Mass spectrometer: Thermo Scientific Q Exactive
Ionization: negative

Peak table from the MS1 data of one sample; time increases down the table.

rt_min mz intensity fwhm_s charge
2.45 151.077 3.9e5 5 -
2.45 485.349 3.2e5 3 -
2.45 427.162 3.1e5 2 -
2.46 253.181 1.6e6 7 -
2.46 315.075 1.1e6 6 -
2.46 314.078 1.6e6 5 -
2.46 231.124 1.4e6 4 -
2.46 201.113 5.6e5 8 -
2.46 208.062 5.4e5 4 -
2.46 225.077 4.5e5 7 -
2.46 215.129 4.1e5 7 -
2.46 155.108 3.9e5 3 -
2.47 138.020 1.5e6 3 -
2.47 613.506 1.5e6 3 1
2.47 91.022 9.9e5 5 -
2.47 194.906 8.0e5 2 -
2.47 203.056 6.7e5 3 -
2.47 213.114 4.5e5 7 -
2.47 441.287 1.5e6 11 -
2.47 511.328 5.5e5 4 -
2.47 217.108 5.0e5 6 -
2.48 389.529 1.1e6 2 -
2.48 297.048 6.8e5 9 -
2.48 511.364 6.1e5 7 -
2.48 337.202 4.8e5 5 -
2.48 417.656 1.4e6 5 -
2.48 457.317 8.3e5 9 -
2.48 221.155 8.2e5 4 -
2.49 477.235 1.1e6 14 -
2.49 136.991 8.3e5 5 -
2.49 513.343 6.9e5 8 -
2.49 456.341 5.9e5 5 -
2.49 513.380 5.7e5 4 -
2.49 525.380 4.8e5 5 -
2.49 209.155 1.4e6 4 -
2.49 441.323 1.2e6 16 -
2.49 418.055 1.2e6 2 -
2.49 585.474 1.2e6 4 -
2.49 469.317 1.1e6 9 -
2.49 479.374 1.1e6 6 -
2.49 242.185 8.3e5 5 -
2.49 225.150 7.1e5 5 -
2.49 85.029 5.4e5 10 -
2.50 457.227 1.5e6 4 -
2.50 499.327 1.1e6 6 -
2.50 483.296 9.9e5 9 -
2.50 431.339 6.2e5 6 -
2.50 372.248 1.2e6 7 -
2.50 217.072 7.7e5 8 -
2.50 265.148 7.2e5 2 -
2.50 172.991 4.9e5 2 -
2.51 415.307 1.5e6 6 -
2.51 335.223 8.3e5 4 -
2.51 159.103 7.4e5 4 -
2.51 497.349 7.2e5 7 -
2.51 326.206 6.8e5 5 -
2.51 417.998 6.6e5 4 -
2.52 271.083 1.4e6 22 -
2.52 509.289 1.2e6 5 -
2.52 415.270 1.1e6 12 -
2.52 353.197 1.1e6 16 -
2.52 642.577 9.3e5 6 -
2.52 179.038 9.1e5 15 -
2.52 453.249 8.3e5 7 -
2.52 497.238 6.7e5 4 -
2.52 483.259 6.3e5 6 -
2.52 529.302 6.1e5 2 -
2.52 423.239 5.7e5 8 -
2.52 499.293 1.5e6 8 -
2.52 769.504 1.5e6 6 -
2.52 531.278 1.5e6 12 -
2.52 411.240 1.4e6 11 -
2.52 405.178 1.4e6 11 -
2.52 471.297 1.2e6 8 -
2.52 443.301 1.0e6 11 -
2.52 483.333 9.7e5 10 -
2.52 171.030 9.0e5 4 -
2.52 192.049 8.7e5 4 -
2.52 381.156 7.8e5 5 -
2.52 525.343 7.3e5 7 -
2.52 199.098 7.3e5 11 -
2.52 559.312 7.2e5 5 -
2.52 397.150 7.0e5 4 -
2.52 557.333 6.7e5 3 -
2.52 467.229 6.3e5 5 -
2.53 443.265 1.5e6 12 -
2.53 511.306 1.4e6 4 -
2.53 202.091 1.4e6 5 -
2.53 455.230 1.3e6 13 -
2.53 694.568 1.3e6 5 -
2.53 246.992 1.2e6 4 -
2.53 469.280 1.1e6 9 -
2.53 437.290 8.8e5 4 -
2.53 185.118 8.7e5 6 -
2.53 357.119 8.6e5 15 -
2.53 471.333 8.6e5 6 -
2.53 397.296 7.7e5 3 -
2.53 421.225 7.4e5 5 -
2.53 351.145 7.4e5 5 -
2.53 510.253 7.1e5 3 -
2.53 117.929 6.2e5 2 -
2.53 369.229 1.4e6 13 -
2.53 297.153 1.2e6 5 -
2.53 510.290 7.9e5 2 -
2.53 323.187 7.3e5 7 -
2.53 467.266 6.8e5 2 -
2.54 325.166 1.6e6 16 -
2.54 517.266 1.4e6 11 -
2.54 427.307 1.3e6 18 -
2.54 455.302 1.3e6 9 -
2.54 372.275 1.1e6 5 -
2.54 387.275 1.1e6 7 -
2.54 445.281 1.0e6 11 -
2.54 487.401 9.7e5 5 -
2.54 323.114 9.1e5 9 -
2.54 441.176 8.8e5 2 -
2.54 429.338 7.7e5 2 -
2.54 400.242 7.3e5 6 -
2.54 375.250 1.5e6 6 -
2.54 441.212 1.3e6 13 -
2.54 501.270 1.3e6 13 -
2.54 313.094 1.2e6 11 -
2.54 669.164 1.2e6 6 -
2.54 353.125 1.1e6 10 -
2.54 513.307 1.1e6 11 -
2.54 499.254 1.0e6 13 -
2.54 557.443 1.0e6 4 -
2.54 367.140 1.0e6 13 -
2.54 289.093 1.0e6 5 -
2.54 425.254 1.0e6 11 -
2.54 388.700 9.5e5 2 -
2.54 585.511 9.3e5 5 -
2.54 529.339 8.9e5 4 -
2.54 359.245 8.9e5 14 -
2.54 199.061 8.5e5 13 -
2.54 427.161 8.3e5 7 -
2.54 513.233 8.1e5 5 -
2.54 283.415 7.6e5 3 -
2.54 309.098 7.0e5 4 -
2.54 473.203 6.4e5 4 -
2.55 245.067 1.5e6 14 -
2.55 411.313 1.5e6 5 -
2.55 439.271 1.4e6 7 -
2.55 457.209 1.4e6 14 -
2.55 117.019 1.4e6 6 -
2.55 496.273 1.4e6 5 -
2.55 323.151 1.3e6 12 -
2.55 497.277 1.3e6 7 -
2.55 461.205 1.3e6 14 -
2.55 161.009 1.0e6 2 -
2.55 515.250 9.3e5 12 -
2.55 100.737 9.1e5 6 -
2.55 337.130 8.8e5 8 -
2.55 527.323 8.6e5 8 -
2.55 211.061 8.1e5 3 -
2.55 237.077 8.0e5 9 -
2.55 379.177 7.8e5 5 -
2.55 130.944 7.5e5 6 -
2.55 418.050 1.6e6 4 -
2.55 469.245 1.3e6 10 -
2.55 485.312 1.3e6 9 -
2.55 411.275 9.8e5 17 -
2.55 503.286 9.6e5 13 -
2.55 381.229 9.0e5 13 -
2.55 453.286 7.4e5 16 -
2.55 543.281 7.2e5 11 -
2.55 459.296 6.1e5 3 -
2.56 281.140 1.6e6 12 -
2.56 489.235 1.5e6 14 -
2.56 367.177 1.2e6 12 -
2.56 503.251 1.1e6 13 -
2.56 415.162 1.0e6 13 -
2.56 497.312 1.0e6 9 -
2.56 501.307 1.0e6 8 -
2.56 345.119 1.0e6 14 -
2.56 469.208 1.0e6 13 -
2.56 687.580 8.8e5 3 -
2.56 487.291 8.6e5 10 -
2.56 511.254 8.6e5 7 -
2.56 485.204 8.6e5 10 -
2.56 509.276 8.6e5 3 -
2.56 277.108 8.1e5 5 -
2.56 499.219 7.6e5 2 -
2.56 573.292 7.3e5 5 -
2.56 311.187 1.5e6 10 -
2.56 455.266 1.3e6 11 -
2.56 300.117 1.2e6 7 -
2.56 284.122 1.1e6 9 -
2.56 389.886 1.1e6 4 -
2.56 243.197 1.0e6 4 -
2.56 483.224 9.6e5 11 -
2.56 453.213 9.5e5 8 -
2.56 344.180 8.9e5 12 -
2.56 369.120 8.7e5 7 -
2.56 545.260 8.2e5 3 -
2.56 545.297 7.7e5 10 -
2.56 223.134 7.4e5 7 -
2.56 339.109 6.5e5 4 -
2.57 191.108 1.4e6 8 -
2.57 262.620 1.2e6 7 -
2.57 295.155 1.1e6 13 -
2.57 257.067 8.9e5 10 -
2.57 770.506 8.4e5 5 -
2.57 441.249 1.6e6 11 -
2.57 519.282 1.2e6 11 -
2.57 339.200 1.0e6 8 -
2.57 571.458 9.6e5 5 -
2.57 337.166 9.5e5 12 -
2.57 388.704 9.3e5 3 -
2.57 425.182 9.1e5 12 -
2.57 527.286 8.9e5 11 -
2.57 527.250 8.0e5 5 -
2.57 531.244 7.8e5 2 -
2.57 321.171 7.0e5 3 -
2.58 351.218 1.4e6 7 -
2.58 115.921 1.2e6 9 -
2.58 529.266 1.0e6 13 -
2.58 349.203 7.4e5 3 -
2.58 386.191 6.4e5 7 -
2.58 225.150 6.1e5 4 -
2.58 315.254 1.6e6 7 -
2.58 301.093 1.4e6 13 -
2.58 429.285 1.4e6 8 -
2.58 411.166 9.7e5 12 -
2.58 242.148 9.1e5 7 -
2.59 427.233 1.5e6 12 -
2.59 309.135 1.2e6 9 -
2.59 367.212 1.1e6 11 -
2.59 126.905 1.0e6 15 -
2.59 381.156 8.1e5 6 -
2.59 413.146 7.2e5 3 -
2.59 485.239 1.3e6 13 -
2.59 431.264 1.1e6 9 -
2.59 227.202 1.0e6 9 -
2.59 425.219 1.0e6 11 -
2.59 231.992 9.6e5 4 -
2.59 517.302 8.5e5 13 -
2.59 145.051 8.0e5 56 -
2.59 441.176 7.8e5 8 -
2.60 416.200 1.4e6 8 -
2.60 383.136 8.2e5 9 -
2.60 291.109 6.4e5 2 -
2.60 365.197 6.1e5 2 -
2.60 279.124 1.5e6 7 -
2.60 230.112 5.1e5 2 -
2.61 373.224 1.5e6 14 -
2.61 363.204 1.4e6 9 -
2.61 413.197 1.3e6 6 -
2.61 358.196 1.2e6 9 -
2.61 284.159 7.1e5 5 -
2.61 223.098 6.4e5 6 -
2.61 363.265 1.2e6 7 -
2.61 547.276 8.2e5 10 -
2.61 449.203 7.9e5 8 -
2.61 439.197 7.1e5 4 -
2.61 298.138 6.8e5 6 -
2.61 342.273 6.2e5 5 -
2.62 163.076 1.3e6 10 -
2.62 351.145 7.2e5 6 -
2.62 418.601 6.7e5 2 -
2.62 573.292 5.5e5 3 -
2.62 487.219 1.1e6 14 -
2.62 430.217 7.4e5 7 -
2.62 273.171 5.4e5 5 -
2.63 432.233 8.8e5 6 -
2.63 499.219 7.0e5 7 -
2.63 145.014 6.1e5 6 -
2.63 429.195 1.4e6 6 -
2.63 489.270 1.4e6 7 -
2.63 125.061 1.4e6 9 -
2.63 263.628 1.4e6 9 -
2.63 434.212 1.3e6 6 -
2.63 401.255 1.2e6 12 -
2.63 153.056 1.2e6 12 -
2.63 501.235 1.0e6 13 -
2.63 373.046 7.6e5 5 -
2.63 288.154 7.3e5 6 -
2.63 397.151 6.9e5 8 -
2.63 533.297 6.4e5 5 -
2.63 444.232 5.9e5 2 -
2.63 211.061 5.6e5 6 -
2.63 157.087 5.0e5 2 -
2.64 473.275 1.5e6 10 -
2.64 487.255 1.5e6 11 -
2.64 371.135 1.4e6 10 -
2.64 429.177 1.3e6 14 -
2.64 129.092 1.3e6 6 -
2.64 145.087 1.2e6 10 -
2.64 488.246 1.1e6 5 -
2.64 137.097 8.2e5 7 -
2.64 109.066 7.1e5 8 -
2.64 374.155 6.3e5 5 -
2.64 402.186 6.0e5 5 -
2.64 296.122 5.5e5 2 -
2.64 345.228 1.5e6 8 -
2.64 435.224 1.4e6 8 -
2.64 201.113 1.3e6 9 -
2.64 372.175 1.0e6 11 -
2.64 455.193 8.8e5 13 -
2.64 101.061 6.9e5 9 -
2.64 244.127 6.8e5 5 -
2.64 447.188 6.5e5 6 -
2.65 491.251 1.6e6 6 -
2.65 281.103 1.5e6 12 -
2.65 347.135 1.1e6 11 -
2.65 331.213 1.0e6 9 -
2.65 361.224 9.3e5 9 -
2.65 113.024 9.3e5 9 -
2.65 300.154 7.6e5 6 -
2.65 302.169 6.2e5 4 -
2.65 203.056 5.8e5 4 -
2.65 237.113 5.5e5 5 -
2.65 185.046 1.6e6 11 -
2.65 302.133 1.5e6 7 -
2.65 97.030 7.4e5 6 -
2.65 356.180 6.9e5 4 -
2.65 254.112 5.8e5 4 -
2.65 476.259 5.0e5 3 -
2.66 417.043 9.5e5 4 -
2.66 149.061 8.6e5 10 -
2.66 158.061 7.4e5 6 -
2.66 121.066 6.1e5 7 -
2.66 290.133 5.9e5 3 -
2.66 445.173 5.5e5 5 -
2.66 194.906 9.4e5 3 -
2.66 235.098 7.8e5 4 -
2.66 131.071 7.1e5 4 -
2.66 258.143 6.4e5 7 -
2.66 459.189 6.3e5 4 -
2.66 405.250 6.2e5 3 -
2.66 193.087 5.9e5 7 -
2.66 342.164 5.7e5 4 -
2.66 300.117 5.5e5 3 -
2.67 461.276 1.0e6 10 -
2.67 478.226 8.0e5 3 -
2.67 209.082 6.7e5 8 -
2.67 531.318 6.0e5 3 -
2.67 493.265 5.7e5 5 -
2.67 87.045 5.5e5 4 -
2.67 344.144 5.5e5 3 -
2.67 231.992 5.3e5 2 -
2.67 505.266 5.1e5 3 -
2.67 111.045 1.5e6 9 -
2.67 391.162 1.4e6 5 -
2.67 195.066 1.3e6 6 -
2.67 477.271 1.2e6 7 -
2.67 333.193 1.1e6 5 -
2.67 197.118 9.5e5 8 -
2.67 209.118 8.3e5 7 -
2.67 125.097 7.3e5 10 -
2.67 265.108 7.0e5 9 -
2.67 461.311 5.3e5 3 -
2.68 199.061 1.4e6 9 -
2.68 419.193 1.3e6 9 -
2.68 479.374 1.2e6 4 -
2.68 405.287 9.9e5 4 -
2.68 135.045 9.8e5 6 -
2.68 403.161 8.9e5 13 -
2.68 173.082 6.6e5 4 -
2.68 174.049 6.5e5 2 -
2.68 475.292 6.2e5 2 -
2.68 288.117 6.1e5 3 -
2.68 474.242 5.8e5 3 -
2.68 143.035 4.9e5 8 -
2.68 559.312 4.4e5 2 -
2.68 151.076 1.4e6 7 -
2.68 203.093 9.2e5 6 -
2.68 85.029 8.9e5 10 -
2.68 401.146 8.5e5 14 -
2.68 179.038 8.0e5 7 -
2.68 245.140 7.8e5 8 -
2.68 181.087 7.3e5 6 -
2.68 123.082 7.3e5 7 -
2.68 95.050 7.1e5 7 -
2.69 167.071 1.2e6 12 -
2.69 388.171 1.0e6 6 -
2.69 141.092 9.3e5 5 -
2.69 183.103 8.1e5 8 -
2.69 155.108 6.6e5 4 -
2.69 318.164 5.3e5 4 -
2.69 377.183 1.6e6 7 -
2.69 886.553 1.5e6 4 -
2.69 857.519 1.3e6 3 1
2.69 461.250 1.3e6 4 2
2.69 187.061 1.1e6 12 -
2.69 389.147 1.1e6 5 -
2.69 101.024 1.0e6 14 -
2.69 417.251 9.8e5 3 -
2.69 329.234 9.4e5 8 -
2.69 299.027 9.2e5 3 -
2.69 305.125 8.6e5 7 -
2.69 141.056 8.3e5 10 -
2.69 433.245 8.3e5 6 -
2.69 151.040 6.9e5 6 -
2.69 391.199 6.6e5 7 -
2.69 217.108 5.7e5 6 -
2.69 260.122 5.6e5 3 -
2.69 883.534 5.0e5 2 -
2.69 274.138 4.6e5 3 -
2.70 171.066 1.4e6 6 -
